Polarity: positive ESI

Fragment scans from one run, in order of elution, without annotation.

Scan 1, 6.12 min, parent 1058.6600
mass/charge;relative abundance [%]
345.213;0.6
391.279;2.1
393.263;0.6
447.213;0.6
463.268;1.8
481.273;1.4
594.366;2.4
595.389;0.7
626.208;0.6
671.444;1.0
681.628;1.0
704.237;1.0
705.405;0.8
707.452;4.7
708.440;1.3
717.471;1.2
742.482;1.6
742.525;0.8
814.479;5.1
814.779;0.7
815.481;2.4
832.488;1.4
945.552;1.6
945.620;0.8
946.579;1.9
947.598;1.4
963.543;0.8
1058.668;100.0

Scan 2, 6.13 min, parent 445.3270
mass/charge;relative abundance [%]
91.058;65.0
93.074;48.1
95.092;35.2
105.075;100.0
106.077;21.7
107.091;46.1
117.077;34.3
119.090;63.2
129.076;29.7
131.092;61.5
133.111;35.0
143.090;44.8
145.109;79.5
147.123;32.8
155.090;30.8
156.092;22.9
157.107;28.1
159.121;53.2
169.107;40.4
171.126;37.1
181.108;27.6
182.114;21.8
183.123;36.2
185.138;25.6
195.125;42.3
205.106;24.5
207.123;42.5
249.165;24.8

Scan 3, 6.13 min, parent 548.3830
mass/charge;relative abundance [%]
71.089;1.3
123.125;1.6
125.162;1.4
137.075;34.3
138.077;1.2
147.063;1.2
179.081;1.5
218.096;2.3
248.103;4.0
262.165;1.5
266.127;3.0
280.140;2.0
290.116;3.6
291.135;1.7
292.989;1.7
299.270;1.3
308.133;14.5
309.143;1.9
322.147;2.7
390.083;3.3
434.295;5.7
435.297;2.3
513.214;2.0
513.265;1.9
516.365;1.5
521.170;1.4
530.387;1.7
548.385;100.0

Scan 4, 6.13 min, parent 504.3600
mass/charge;relative abundance [%]
67.057;5.4
91.056;2.9
105.074;3.0
110.017;2.5
115.054;7.6
136.082;6.1
137.076;100.0
138.072;6.1
162.103;4.0
183.107;2.6
191.087;7.4
209.921;2.6
222.096;4.4
223.150;2.6
226.934;4.0
250.105;3.3
261.122;2.7
302.165;2.5
315.208;2.7
351.199;2.5
358.789;3.4
374.143;3.2
377.169;2.8
390.276;15.8
407.309;3.1
425.807;6.7
487.341;3.3
504.355;66.9

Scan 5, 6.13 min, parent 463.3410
mass/charge;relative abundance [%]
79.057;29.9
91.059;49.4
93.074;87.9
95.090;54.5
105.074;94.1
107.091;61.5
117.074;29.4
119.089;40.9
121.106;49.3
129.075;30.7
131.090;50.6
133.107;38.0
143.091;54.5
145.107;100.0
147.121;28.1
155.090;44.7
157.104;27.7
159.126;27.0
169.104;50.7
171.122;59.2
181.109;32.3
182.116;27.4
183.124;36.3
185.142;46.1
195.124;48.1
197.140;36.7
209.142;29.6
223.155;32.6

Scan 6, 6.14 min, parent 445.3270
mass/charge;relative abundance [%]
79.057;20.1
91.058;48.0
93.075;48.7
95.091;24.3
105.075;81.2
107.089;45.4
117.076;25.0
119.090;61.9
121.106;36.7
131.091;32.4
133.105;40.7
143.091;53.8
145.106;100.0
147.124;22.0
155.091;48.6
157.110;45.2
159.123;56.4
169.106;41.6
171.126;32.3
183.124;35.5
185.139;28.1
193.106;22.2
195.125;61.4
197.140;39.6
209.138;28.6
211.156;22.9
221.140;42.5
237.170;21.0

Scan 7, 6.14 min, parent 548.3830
mass/charge;relative abundance [%]
93.073;2.0
135.122;0.8
137.074;36.3
138.076;3.1
152.036;3.1
154.090;1.1
194.053;2.3
248.111;1.9
290.122;2.8
308.085;0.8
308.134;7.1
309.148;0.9
322.151;3.0
330.159;1.0
391.283;0.8
400.383;2.3
406.305;2.8
434.301;4.6
435.313;1.0
451.319;0.8
487.131;1.7
530.361;0.8
548.383;100.0

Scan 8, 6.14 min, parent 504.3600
mass/charge;relative abundance [%]
91.062;3.1
93.073;2.3
105.047;2.3
113.981;2.8
125.023;2.4
137.075;69.7
138.075;11.1
156.126;3.0
193.090;2.7
222.114;2.7
248.107;3.8
253.944;2.5
255.165;2.4
257.929;4.3
289.199;3.7
291.984;2.8
317.149;5.6
337.186;4.9
341.131;3.1
346.298;2.9
352.241;2.4
367.773;2.5
370.268;2.7
424.161;3.7
446.131;3.6
459.044;2.8
486.345;7.0
504.355;100.0

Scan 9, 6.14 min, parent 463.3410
mass/charge;relative abundance [%]
91.059;62.8
93.076;58.3
105.075;100.0
107.089;62.5
117.075;25.0
119.092;54.0
129.077;26.0
131.090;42.6
133.106;52.3
143.093;77.5
145.106;87.1
147.123;23.4
155.094;29.8
157.107;65.2
159.123;43.0
167.092;25.7
169.110;47.8
171.124;56.1
173.138;32.0
183.126;56.7
185.139;58.8
195.127;35.4
196.131;24.2
197.138;24.7
203.087;33.6
209.139;56.6
211.156;46.5
223.155;26.7

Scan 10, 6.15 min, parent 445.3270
mass/charge;relative abundance [%]
91.060;77.1
93.075;62.7
95.090;63.1
105.075;73.0
107.091;24.2
109.106;21.9
117.074;48.5
119.090;71.9
129.078;38.6
131.091;100.0
133.108;44.8
141.075;28.3
143.095;41.6
145.107;88.2
147.123;32.8
155.093;31.5
157.106;32.9
159.123;29.9
169.108;59.8
171.122;32.3
181.111;39.3
183.126;51.8
185.142;33.1
195.125;25.0
197.136;23.8
209.141;52.8
221.140;31.7
223.153;42.7

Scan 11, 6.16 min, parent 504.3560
mass/charge;relative abundance [%]
86.099;8.1
89.043;6.7
95.089;5.6
97.085;5.6
108.084;5.6
109.075;8.4
121.078;5.6
136.078;6.3
137.074;58.2
138.075;12.7
141.058;11.5
152.039;5.8
157.066;7.5
160.126;6.9
177.126;6.3
181.098;7.1
183.029;9.2
204.103;5.8
211.072;8.1
220.122;6.9
222.195;15.0
262.099;11.3
311.197;5.8
395.177;12.1
425.810;6.9
425.831;8.3
442.334;6.9
504.359;100.0

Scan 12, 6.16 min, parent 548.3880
mass/charge;relative abundance [%]
137.074;25.8
138.074;2.5
139.073;1.1
145.073;0.6
154.119;0.8
175.121;0.6
182.116;0.6
198.117;0.6
248.100;0.5
249.107;0.6
266.116;1.9
290.124;3.6
308.134;11.3
309.143;1.5
314.133;1.1
406.309;2.4
407.313;0.9
429.733;0.6
434.301;3.9
451.345;0.6
471.144;1.0
530.380;1.3
548.383;100.0

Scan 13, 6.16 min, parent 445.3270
mass/charge;relative abundance [%]
91.059;86.9
93.075;66.9
95.092;26.2
105.076;100.0
107.090;40.9
117.073;21.8
119.089;70.2
121.107;27.3
129.074;23.8
131.092;45.8
133.105;35.8
143.091;69.8
145.106;61.3
155.089;48.4
157.100;27.4
159.124;38.5
163.079;25.3
169.106;48.7
171.126;31.7
181.103;30.2
182.113;23.1
183.124;39.9
185.141;38.5
193.111;24.8
195.124;28.0
199.157;25.7
209.139;34.7
223.154;20.4

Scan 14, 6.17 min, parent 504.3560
mass/charge;relative abundance [%]
88.099;6.1
93.078;14.2
110.076;5.9
133.112;18.5
137.076;72.5
145.104;5.9
157.107;6.1
189.177;7.9
194.116;6.3
203.168;8.3
215.137;6.8
221.154;8.8
248.113;7.4
251.200;6.3
276.193;6.3
286.154;10.6
293.984;6.8
306.175;8.3
341.775;7.9
345.072;6.3
365.170;6.1
374.096;9.3
390.269;6.5
402.086;15.8
418.283;11.1
426.791;7.7
486.338;8.3
504.360;100.0

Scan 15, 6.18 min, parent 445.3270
mass/charge;relative abundance [%]
77.045;28.4
91.058;71.2
93.075;54.1
95.091;48.0
105.074;100.0
107.091;37.7
119.090;60.3
128.062;28.9
131.091;67.9
133.107;55.6
142.083;40.6
143.090;74.7
144.088;22.3
145.104;61.5
147.122;22.6
155.091;33.2
157.109;33.7
159.130;24.2
169.105;34.9
171.122;34.8
181.106;28.3
183.123;32.4
185.138;20.8
195.125;34.1
197.138;52.2
211.155;28.1
223.154;24.3
445.326;24.7

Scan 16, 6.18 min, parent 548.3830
mass/charge;relative abundance [%]
85.101;0.9
123.121;1.1
132.053;0.9
137.074;26.0
138.081;2.0
149.142;0.9
152.037;1.4
182.121;0.9
194.047;1.2
208.069;0.9
248.111;2.3
266.122;2.5
290.121;2.4
308.132;13.0
322.137;1.0
354.911;1.1
390.085;1.6
406.308;4.7
407.318;1.8
434.277;2.1
434.318;0.9
435.301;1.7
451.319;1.3
478.066;1.1
518.156;1.4
530.346;1.9
531.359;1.0
548.384;100.0

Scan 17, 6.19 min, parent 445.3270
mass/charge;relative abundance [%]
79.058;22.6
91.056;80.9
93.076;86.2
95.089;52.9
105.076;97.5
107.091;29.2
119.091;100.0
128.067;35.2
129.075;28.4
131.092;66.8
133.107;64.6
143.093;60.8
145.108;84.5
155.092;63.7
157.107;49.8
159.124;47.8
167.091;26.6
169.108;35.8
181.107;32.4
183.125;47.0
185.137;33.9
187.156;26.6
195.126;26.2
197.140;29.0
209.142;39.8
211.155;25.2
223.153;27.0
235.157;31.9

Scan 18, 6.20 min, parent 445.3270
mass/charge;relative abundance [%]
79.061;27.4
91.059;85.9
93.075;49.8
95.089;41.2
105.075;83.4
107.090;54.0
117.074;31.6
119.089;56.6
128.068;44.3
129.074;33.5
131.092;79.1
133.108;36.5
143.088;80.0
145.107;100.0
147.124;44.7
155.089;45.0
157.108;47.1
159.123;27.0
169.109;45.7
181.110;37.6
183.122;63.1
185.140;35.1
193.109;24.6
195.127;25.6
197.140;30.3
199.153;25.6
209.138;26.1
220.129;27.0

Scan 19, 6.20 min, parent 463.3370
mass/charge;relative abundance [%]
79.060;36.5
91.059;50.5
93.073;48.2
95.090;43.8
105.073;100.0
107.090;31.9
113.062;24.2
117.075;29.1
119.088;50.5
129.074;60.7
131.093;59.9
133.110;31.7
143.091;67.7
145.109;79.5
147.124;29.3
155.092;43.5
157.109;33.3
159.121;30.9
169.105;46.7
171.123;50.3
183.122;48.4
185.141;41.2
195.120;29.1
197.139;49.6
209.139;28.0
211.154;32.8
223.158;25.4
237.168;21.5

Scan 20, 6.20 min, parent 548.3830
mass/charge;relative abundance [%]
81.076;2.0
95.088;2.2
106.057;2.6
130.053;2.4
137.074;44.4
139.121;2.0
146.110;1.9
148.012;2.7
152.038;2.0
152.111;1.9
154.131;2.2
157.065;4.8
160.106;1.8
231.059;2.0
248.112;1.9
266.120;2.3
291.116;2.0
294.106;2.0
299.265;2.5
308.130;11.8
323.161;2.6
390.091;3.8
406.295;3.5
407.321;2.4
515.360;1.9
530.378;1.9
536.329;1.9
548.382;100.0

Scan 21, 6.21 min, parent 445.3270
mass/charge;relative abundance [%]
79.059;21.1
91.059;72.8
93.073;55.2
95.092;39.2
105.076;56.4
107.091;35.2
119.089;62.6
121.106;39.2
129.075;21.3
131.091;61.9
133.109;29.0
142.081;35.1
143.090;60.4
145.108;100.0
155.090;33.0
157.106;37.8
159.124;28.1
167.088;27.7
169.103;33.4
171.123;36.8
181.109;36.0
183.123;55.9
185.141;27.8
193.108;23.4
195.126;46.9
197.139;46.6
209.141;22.2
237.169;20.7

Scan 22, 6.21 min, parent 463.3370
mass/charge;relative abundance [%]
81.075;23.2
91.058;57.7
93.074;35.0
95.092;35.1
105.074;79.5
107.090;32.6
117.076;22.6
119.089;62.5
121.106;28.2
129.074;44.2
131.092;35.8
133.105;51.6
142.081;25.7
143.092;64.9
145.107;100.0
147.123;22.9
155.087;37.1
157.108;32.7
169.105;82.4
171.121;54.6
181.106;26.2
183.120;44.7
185.139;48.5
195.125;43.0
197.132;45.3
209.139;24.9
211.154;41.5
219.120;42.0

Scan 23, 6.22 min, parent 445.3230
mass/charge;relative abundance [%]
91.058;72.6
93.074;80.4
95.089;31.8
105.075;96.9
107.092;43.6
117.077;42.4
119.091;57.3
129.073;28.4
131.090;67.5
133.108;44.2
143.087;71.7
145.109;100.0
146.113;27.4
153.077;37.0
155.093;43.0
157.109;40.4
159.123;30.8
169.106;44.8
171.126;31.7
181.109;53.8
183.123;52.9
185.138;45.2
193.109;35.9
195.122;36.0
207.124;49.9
235.158;28.4
249.171;34.1
263.195;27.6

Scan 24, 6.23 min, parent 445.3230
mass/charge;relative abundance [%]
79.056;30.0
91.058;80.0
93.074;53.0
95.088;51.9
105.075;100.0
107.089;33.1
117.074;45.4
119.090;38.0
128.069;25.7
131.091;63.1
133.106;44.3
142.083;24.4
143.092;59.8
145.108;73.5
147.122;25.2
155.095;33.9
157.108;30.6
159.122;52.2
169.108;56.5
171.124;42.3
183.121;52.8
185.139;24.3
195.126;23.6
197.138;26.4
209.139;26.1
247.155;31.1
263.193;25.5
445.321;26.8

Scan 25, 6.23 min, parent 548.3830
mass/charge;relative abundance [%]
103.040;2.0
114.045;3.7
115.025;2.2
116.019;2.0
137.074;56.9
137.131;2.5
138.079;5.6
143.032;2.2
153.020;3.3
157.067;13.5
171.086;1.7
174.068;1.8
189.037;4.6
202.061;2.6
204.122;2.6
231.053;32.2
266.118;1.7
290.116;2.2
308.140;2.5
322.150;2.8
360.134;2.1
390.089;2.5
405.055;2.0
406.300;7.4
434.298;10.7
451.316;2.1
530.378;2.0
548.383;100.0

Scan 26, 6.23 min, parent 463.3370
mass/charge;relative abundance [%]
79.060;45.3
81.074;33.3
91.060;58.5
93.073;65.6
95.090;50.5
105.074;100.0
107.090;68.5
117.075;35.8
119.093;28.9
121.107;64.1
129.075;49.7
131.091;91.7
133.108;31.7
143.089;93.2
145.108;90.5
147.122;35.8
155.091;39.8
159.122;60.2
169.108;53.6
171.123;44.2
173.141;37.9
181.110;42.3
183.121;61.1
185.141;67.6
195.121;51.9
209.138;71.1
237.170;49.7
307.255;30.0

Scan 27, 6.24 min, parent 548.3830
mass/charge;relative abundance [%]
116.017;2.9
130.055;1.2
137.073;29.9
144.022;1.5
145.105;1.4
147.050;2.7
148.013;3.4
152.037;3.1
154.122;1.1
157.067;1.4
184.078;1.4
189.040;6.1
231.050;13.3
232.050;1.7
248.106;2.0
249.059;2.3
290.117;6.0
308.133;6.8
309.130;5.1
322.140;1.2
390.080;1.8
406.280;2.7
406.300;7.8
434.297;7.6
451.309;1.3
537.989;2.1
541.208;1.5
548.381;100.0

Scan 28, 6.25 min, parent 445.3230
mass/charge;relative abundance [%]
91.058;90.1
93.076;100.0
95.089;51.5
105.074;97.5
107.089;56.5
117.077;67.7
119.093;79.3
129.075;56.7
131.091;69.4
133.106;82.7
135.121;36.5
143.094;72.1
145.111;84.0
147.122;41.9
157.106;48.7
159.124;26.1
169.109;38.8
171.122;47.7
173.140;28.0
181.109;33.8
183.121;57.5
185.135;27.4
195.125;55.3
207.126;47.3
209.145;36.9
211.161;28.4
223.159;50.2
233.147;25.9

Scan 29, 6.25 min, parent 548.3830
mass/charge;relative abundance [%]
106.052;1.9
114.042;4.7
116.024;3.1
137.074;51.5
148.015;4.4
152.035;4.8
152.113;2.0
157.067;4.3
189.041;6.5
190.024;3.0
194.048;1.7
211.078;1.5
231.051;12.7
232.053;3.9
266.129;2.1
267.122;3.8
290.117;4.9
308.128;5.7
390.090;4.5
398.268;2.0
406.307;6.5
420.115;3.8
434.295;8.2
451.331;2.3
494.888;1.5
498.219;3.2
530.374;1.6
548.384;100.0

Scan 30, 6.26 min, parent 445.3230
mass/charge;relative abundance [%]
91.058;85.9
93.076;72.0
95.090;54.4
105.074;78.3
107.091;43.8
117.074;55.9
119.088;46.2
129.075;24.6
131.091;80.5
133.106;51.1
143.091;68.7
145.107;100.0
147.124;29.4
155.093;40.8
157.106;62.0
159.122;64.9
169.109;55.9
171.123;79.4
183.123;42.5
185.138;40.9
195.126;50.7
197.139;52.1
207.121;26.6
209.140;56.8
211.158;25.3
219.120;25.8
221.140;28.5
233.139;43.9

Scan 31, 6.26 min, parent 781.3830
mass/charge;relative abundance [%]
635.275;0.8
650.301;0.6
767.569;0.9
781.376;100.0

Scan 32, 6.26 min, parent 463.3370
mass/charge;relative abundance [%]
91.061;55.7
93.077;37.0
95.089;70.1
105.076;89.5
107.092;46.1
109.104;31.7
115.061;28.1
117.075;27.0
119.091;67.3
131.091;100.0
133.106;50.1
143.093;87.3
145.107;69.6
147.120;25.5
155.093;47.4
157.106;43.4
159.124;53.7
169.109;37.0
171.123;42.2
181.108;34.6
183.125;66.1
185.141;55.6
186.145;24.2
195.122;30.6
197.143;39.2
211.156;60.3
221.138;32.9
237.174;29.9

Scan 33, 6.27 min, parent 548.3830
mass/charge;relative abundance [%]
81.077;1.8
97.106;1.8
107.053;1.8
108.071;2.1
114.039;2.7
132.050;4.2
134.097;2.6
137.073;36.6
138.075;2.0
144.018;2.2
148.015;2.7
152.038;1.7
157.067;4.9
183.079;2.4
189.029;2.0
189.042;3.5
199.078;4.2
218.092;1.8
231.050;15.4
249.064;1.7
290.128;4.6
291.135;2.4
308.130;10.9
309.134;3.6
406.304;5.1
434.297;4.0
530.380;2.2
548.383;100.0

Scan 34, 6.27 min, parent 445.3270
mass/charge;relative abundance [%]
79.059;27.0
91.058;39.8
93.073;100.0
105.075;62.3
107.092;39.4
115.059;25.2
117.074;32.1
119.089;57.6
121.105;24.9
129.075;32.1
131.092;70.6
133.107;44.0
143.091;72.2
145.107;72.7
155.092;32.1
157.106;62.7
158.112;34.1
159.124;24.5
167.092;47.1
169.104;28.4
171.121;43.9
183.122;54.7
195.120;34.1
196.132;25.6
197.139;25.9
209.141;60.0
221.138;48.0
235.154;28.6

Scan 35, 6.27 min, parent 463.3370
mass/charge;relative abundance [%]
91.058;46.7
93.075;58.8
95.089;46.6
105.075;100.0
107.089;50.7
117.072;38.4
119.090;68.3
128.068;31.9
131.092;42.6
133.108;71.8
141.076;29.4
143.094;67.1
145.108;56.5
147.124;36.7
155.089;43.5
157.106;68.4
159.120;24.0
169.107;28.8
171.123;60.9
183.127;72.7
195.126;31.7
197.140;50.0
209.139;40.7
211.155;31.7
218.107;23.6
223.154;38.3
225.170;31.7
233.139;25.0

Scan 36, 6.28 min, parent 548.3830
mass/charge;relative abundance [%]
95.089;2.9
98.074;1.6
100.033;2.3
114.042;3.1
118.038;1.7
124.071;1.7
132.053;3.5
135.086;3.0
137.074;46.6
138.079;4.6
147.062;4.9
157.066;4.9
183.082;4.5
189.041;5.1
199.073;5.1
231.051;10.8
290.119;2.8
291.122;1.8
299.268;2.1
308.126;13.7
323.085;2.8
390.085;1.8
406.304;7.0
407.315;1.7
434.302;9.3
435.302;3.9
530.366;2.5
548.383;100.0

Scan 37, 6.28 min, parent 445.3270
mass/charge;relative abundance [%]
91.059;39.4
93.076;62.4
105.074;100.0
107.090;47.7
117.075;28.8
119.091;42.5
121.107;29.8
129.078;19.8
131.092;39.4
133.106;21.0
143.091;47.1
145.109;79.2
146.114;24.6
147.123;24.6
155.090;40.5
156.099;27.5
157.108;32.7
159.122;33.7
169.106;33.4
181.105;25.4
183.124;41.7
185.140;33.2
195.126;35.5
197.140;39.9
211.156;22.7
219.122;21.0
247.154;20.8
251.193;33.8

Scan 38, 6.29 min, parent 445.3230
mass/charge;relative abundance [%]
91.059;64.4
92.061;19.8
93.074;45.6
95.091;37.5
105.075;59.5
107.091;45.2
117.077;34.5
119.091;48.3
121.107;25.7
129.077;20.3
131.090;68.8
133.107;62.4
143.092;80.3
145.106;100.0
155.093;27.1
157.104;58.2
159.125;29.3
169.105;47.0
171.123;42.9
181.109;30.5
183.122;37.2
185.145;23.1
194.111;21.3
195.124;29.2
197.140;51.9
209.139;47.7
221.144;35.3
223.150;25.0

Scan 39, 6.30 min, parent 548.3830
mass/charge;relative abundance [%]
79.058;5.0
107.050;6.0
116.033;8.9
135.088;5.2
137.074;59.5
143.107;5.6
154.126;7.4
157.065;4.4
181.071;4.8
183.079;3.8
189.038;8.3
190.030;6.2
209.116;5.2
228.126;5.4
231.055;23.7
248.104;9.8
266.118;4.6
290.124;8.9
299.269;5.4
308.137;3.9
321.023;4.9
372.740;4.2
390.084;7.2
390.133;4.2
391.280;6.2
451.317;5.0
532.381;5.4
548.382;100.0

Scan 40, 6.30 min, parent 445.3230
mass/charge;relative abundance [%]
79.059;29.6
81.075;32.4
91.061;73.8
93.076;59.0
95.090;28.8
105.074;96.3
117.074;27.8
119.091;66.3
128.069;50.0
131.091;58.9
133.108;45.0
141.079;31.4
143.091;63.2
145.109;100.0
147.122;36.1
157.109;60.1
159.125;39.8
169.109;45.5
171.123;32.6
173.140;27.5
181.107;43.6
183.124;51.5
195.125;53.7
197.140;54.6
207.125;46.9
209.135;32.0
211.156;44.6
235.155;32.5

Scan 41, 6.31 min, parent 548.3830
mass/charge;relative abundance [%]
91.056;4.0
98.102;3.6
116.033;3.9
117.080;3.3
123.095;4.6
131.076;4.2
135.088;21.8
137.074;60.5
147.094;4.3
156.092;3.0
157.070;4.9
179.089;3.3
199.079;4.1
231.048;19.3
250.947;4.3
301.144;3.8
308.137;8.1
350.034;5.7
371.163;4.8
376.078;3.3
390.087;6.9
403.218;3.1
434.289;4.1
464.226;3.9
470.419;3.1
485.162;4.5
511.452;3.4
548.385;100.0

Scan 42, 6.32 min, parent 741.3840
mass/charge;relative abundance [%]
91.058;2.3
107.054;16.0
108.057;3.0
117.062;23.8
117.073;9.9
131.076;16.8
133.068;5.5
135.086;100.0
135.115;2.0
136.091;2.8
145.070;5.2
147.087;6.5
155.089;2.3
161.103;2.5
173.102;48.9
174.108;5.5
191.113;4.2
209.128;4.9
233.129;4.7
247.140;2.1
267.144;2.2
305.169;3.0
325.191;7.7
457.250;10.1
458.242;2.5

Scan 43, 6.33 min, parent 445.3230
mass/charge;relative abundance [%]
79.057;21.2
91.058;57.2
93.076;38.1
95.089;39.9
105.074;77.7
107.091;29.7
119.090;61.8
121.103;32.9
129.077;28.0
131.090;100.0
133.106;41.9
143.092;79.7
145.106;84.2
147.121;40.0
155.092;24.4
157.107;54.9
159.123;35.7
161.136;21.5
167.091;30.4
169.106;42.3
171.122;31.1
183.123;50.6
185.134;28.3
195.122;31.3
207.126;23.1
209.140;24.2
211.155;27.1
223.153;27.9

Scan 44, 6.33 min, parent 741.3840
mass/charge;relative abundance [%]
95.052;3.5
96.091;4.1
105.074;5.1
107.055;15.5
117.059;25.4
119.054;2.0
131.076;21.9
135.085;100.0
136.091;13.0
145.070;14.2
147.089;7.2
161.101;7.7
173.104;58.3
191.116;5.4
209.123;4.0
229.174;3.1
233.124;4.0
247.135;3.1
321.348;2.2
325.190;4.9
325.218;3.9
392.093;2.2
457.247;4.8
458.243;5.9
499.280;3.1

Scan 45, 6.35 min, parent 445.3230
mass/charge;relative abundance [%]
79.057;23.3
91.058;69.8
93.075;56.1
95.089;57.4
105.075;100.0
107.090;25.3
117.074;27.3
119.091;38.1
121.106;22.4
129.077;27.1
131.089;55.0
133.106;33.2
141.073;21.5
143.090;44.7
145.106;65.4
155.091;31.6
157.109;19.4
159.121;20.6
169.107;42.0
171.124;16.8
181.103;32.7
183.124;35.4
185.138;33.3
195.124;41.4
197.144;31.4
209.140;18.6
211.157;19.9
277.207;18.0

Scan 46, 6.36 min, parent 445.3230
mass/charge;relative abundance [%]
79.061;39.9
91.059;52.8
93.075;75.5
95.090;39.0
105.075;53.9
107.089;29.5
117.074;38.3
119.091;86.7
128.071;24.6
129.076;29.6
131.090;87.5
133.107;64.9
143.093;70.9
145.106;100.0
155.092;54.0
157.107;35.3
159.121;39.4
169.108;50.9
171.123;32.3
183.124;39.0
185.140;40.3
195.126;44.2
197.142;28.5
207.124;24.9
221.141;24.1
223.156;26.3
237.172;26.5
263.192;28.1

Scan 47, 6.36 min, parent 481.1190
mass/charge;relative abundance [%]
169.975;2.9
207.002;2.9
209.114;4.9
220.011;2.1
220.992;4.6
221.989;2.8
223.970;2.4
252.963;12.3
291.974;5.4
292.987;23.1
293.987;15.2
294.983;4.2
305.994;24.0
306.992;5.6
307.991;2.4
320.013;10.8
321.016;2.3
322.009;2.4
334.024;6.2
335.034;2.3
348.075;3.4
376.074;100.0
377.078;15.0
378.081;8.3
379.070;2.9
417.096;2.8
418.105;2.5

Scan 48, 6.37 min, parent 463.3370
mass/charge;relative abundance [%]
91.060;58.8
93.074;45.3
95.089;65.5
105.074;100.0
107.090;36.8
117.077;25.9
119.090;48.3
129.076;45.4
131.091;60.1
135.120;38.6
143.089;68.8
145.107;85.9
155.090;39.3
157.108;42.2
159.124;53.7
165.078;27.3
169.105;61.4
171.124;56.2
181.107;27.1
183.124;58.0
185.137;39.4
186.142;24.9
187.152;25.0
197.139;31.2
199.153;31.9
209.139;39.4
211.155;33.9
221.142;24.0

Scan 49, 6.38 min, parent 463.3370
mass/charge;relative abundance [%]
81.075;27.4
91.059;69.6
93.076;88.3
95.089;52.0
105.075;87.2
107.089;52.7
119.090;50.3
129.073;39.4
131.093;82.2
143.091;67.3
145.107;91.9
147.125;30.1
155.091;36.8
157.107;50.8
159.122;38.3
168.101;26.0
169.106;58.4
171.125;100.0
181.111;38.9
182.114;30.7
183.124;27.2
185.139;33.5
193.105;40.2
195.120;36.5
197.143;40.0
199.157;27.2
209.146;33.2
211.156;32.7

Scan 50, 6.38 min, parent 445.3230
mass/charge;relative abundance [%]
79.060;27.1
91.058;62.5
93.074;50.7
95.090;21.9
105.075;73.2
107.091;33.7
117.075;33.7
119.089;42.6
129.077;29.2
131.090;58.6
133.107;29.4
143.092;66.8
145.109;100.0
147.123;33.8
156.098;24.5
157.109;48.7
159.125;29.2
169.107;47.9
171.124;40.5
181.110;37.0
183.123;51.1
195.125;38.3
197.139;25.9
207.124;28.1
209.142;45.4
211.154;37.8
237.174;26.9
445.323;23.0

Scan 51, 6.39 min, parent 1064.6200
mass/charge;relative abundance [%]
677.391;2.8
887.534;5.1
914.586;2.5
930.540;2.7
931.543;2.6
1000.623;100.0
1001.627;38.0
1002.626;8.2
1064.618;11.3
